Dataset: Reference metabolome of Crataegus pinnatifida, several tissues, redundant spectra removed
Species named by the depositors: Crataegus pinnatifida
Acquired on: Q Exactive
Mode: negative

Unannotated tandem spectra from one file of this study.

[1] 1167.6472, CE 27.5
>25%: 497.292,515.302
<5%: 575.325

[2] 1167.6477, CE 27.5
>25%: 533.313,495.276,513.287
5-25%: 480.253,85.029,479.245
<5%: 593.336

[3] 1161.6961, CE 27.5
>25%: 485.328
5-25%: 441.341,397.135
<5%: 277.217

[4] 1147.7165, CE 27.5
>25%: 471.349
<5%: 397.135

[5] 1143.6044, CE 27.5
>25%: 569.289,191.056
5-25%: 287.792,1066.753,438.446,256.264,507.215,734.518,144.168,779.588,189.096

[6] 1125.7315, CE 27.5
>25%: 471.349
5-25%: 397.135,255.233,653.376,415.146
<5%: 101.024,89.024

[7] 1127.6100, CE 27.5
>25%: 611.301,497.291,515.305,551.281
5-25%: 111.009,371.950,419.018,355.191,227.220

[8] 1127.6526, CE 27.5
>25%: 533.313
5-25%: 85.030
<5%: 593.334

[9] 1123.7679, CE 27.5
>25%: 455.354

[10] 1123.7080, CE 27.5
>25%: 605.386,587.376
5-25%: 543.386,559.380,93.035

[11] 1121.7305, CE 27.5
>25%: 633.381,135.045,179.035
5-25%: 161.025,634.385,453.338,148.053
<5%: 134.038

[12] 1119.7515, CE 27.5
>25%: 647.397,134.037,193.051,453.338
5-25%: 149.061
<5%: 178.027,117.035,648.400

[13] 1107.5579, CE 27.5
>25%: 557.244,96.960
5-25%: 241.003
<5%: 79.957

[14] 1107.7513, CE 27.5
>25%: 471.349,121.030,635.396
5-25%: 181.051,453.338,407.333,119.050
<5%: 163.040,411.328,425.343

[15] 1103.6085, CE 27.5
>25%: 569.289

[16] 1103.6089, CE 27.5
>25%: 569.289

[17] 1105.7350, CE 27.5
>25%: 617.386,163.040,119.050,453.338
5-25%: 487.344,618.392
<5%: 145.030

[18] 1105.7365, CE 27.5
>25%: 633.381,135.045,179.035
5-25%: 161.024,453.338,148.053

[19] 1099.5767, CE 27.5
>25%: 567.274
<5%: 92.108,191.055

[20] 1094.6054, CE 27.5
>25%: 727.862,452.415,90.747,234.623,147.174

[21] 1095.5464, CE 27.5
>25%: 191.056,83.050,565.254,564.327,92.100,96.960,539.642,835.516,563.314,274.829

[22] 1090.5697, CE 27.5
>25%: 514.290,515.293,85.029,513.286,516.297
5-25%: 86.033,161.062,514.361,352.203,162.064,351.196
<5%: 175.076,475.157

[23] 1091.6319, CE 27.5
>25%: 515.302

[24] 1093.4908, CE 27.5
>25%: 449.150,96.960
5-25%: 191.056

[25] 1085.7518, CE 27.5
>25%: 277.217,279.233,309.208
5-25%: 291.197,253.093,97.030
<5%: 235.083

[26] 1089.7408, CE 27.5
>25%: 617.386,163.040,119.050,453.338
5-25%: 471.350
<5%: 145.030

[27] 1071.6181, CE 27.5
>25%: 553.301
5-25%: 716.774,501.591,924.528,985.674,642.272,910.240,161.925,226.996,157.855

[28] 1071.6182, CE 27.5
>25%: 553.293
5-25%: 139.596,113.631,92.662,195.713,152.610,357.991,136.807,103.749

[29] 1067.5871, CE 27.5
>25%: 551.279
<5%: 85.016

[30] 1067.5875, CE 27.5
>25%: 491.336,551.284,1016.263,92.102,202.987,97.072,98.018,88.050

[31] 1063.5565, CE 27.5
>25%: 1063.560,85.030
5-25%: 1027.579,355.339,730.194,107.148,86.108,184.166,207.201

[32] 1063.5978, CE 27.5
>25%: 277.217,549.282,445.236
5-25%: 119.050,552.947,858.856,511.114,112.051,496.574,194.107,294.348

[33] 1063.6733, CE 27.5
>25%: 487.344

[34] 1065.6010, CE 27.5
>25%: 327.218,211.134
5-25%: 229.145,171.103
<5%: 183.139,221.119,291.197

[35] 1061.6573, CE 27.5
>25%: 545.349,453.338,91.004
5-25%: 485.328

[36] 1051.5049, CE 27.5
>25%: 543.238,507.261
5-25%: 345.208,87.009,347.223
<5%: 101.025,191.057,287.202

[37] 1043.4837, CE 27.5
>25%: 539.227,503.251
5-25%: 101.024
<5%: 89.024,191.057,540.232

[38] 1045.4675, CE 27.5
>25%: 145.030,967.435,117.035,163.040,119.050
5-25%: 985.445

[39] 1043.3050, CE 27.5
>25%: 191.056,449.149,593.153,285.041
5-25%: 284.033,255.030,96.960,257.082,187.077,227.035,85.030
<5%: 93.034

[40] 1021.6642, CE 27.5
>25%: 487.345

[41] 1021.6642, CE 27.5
>25%: 487.345

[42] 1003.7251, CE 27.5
>25%: 531.371
5-25%: 630.409,420.976,457.102,223.755,191.799,341.267,234.265,358.201,187.109,363.084,158.019

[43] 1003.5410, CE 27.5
>25%: 1003.543,309.208,397.135,277.219
5-25%: 89.874,152.150

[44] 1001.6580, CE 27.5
>25%: 453.338
5-25%: 441.338,487.344,407.334,451.323,391.302,405.317
<5%: 469.333

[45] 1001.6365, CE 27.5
>25%: 487.344
5-25%: 457.333,486.332,439.323,485.328,97.066,423.329

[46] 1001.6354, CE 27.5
>25%: 485.329
5-25%: 423.329,439.322,287.202
<5%: 473.327

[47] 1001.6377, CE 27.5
>25%: 487.344,469.333
5-25%: 486.331,423.329,407.335,389.285,485.329

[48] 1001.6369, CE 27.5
>25%: 485.328
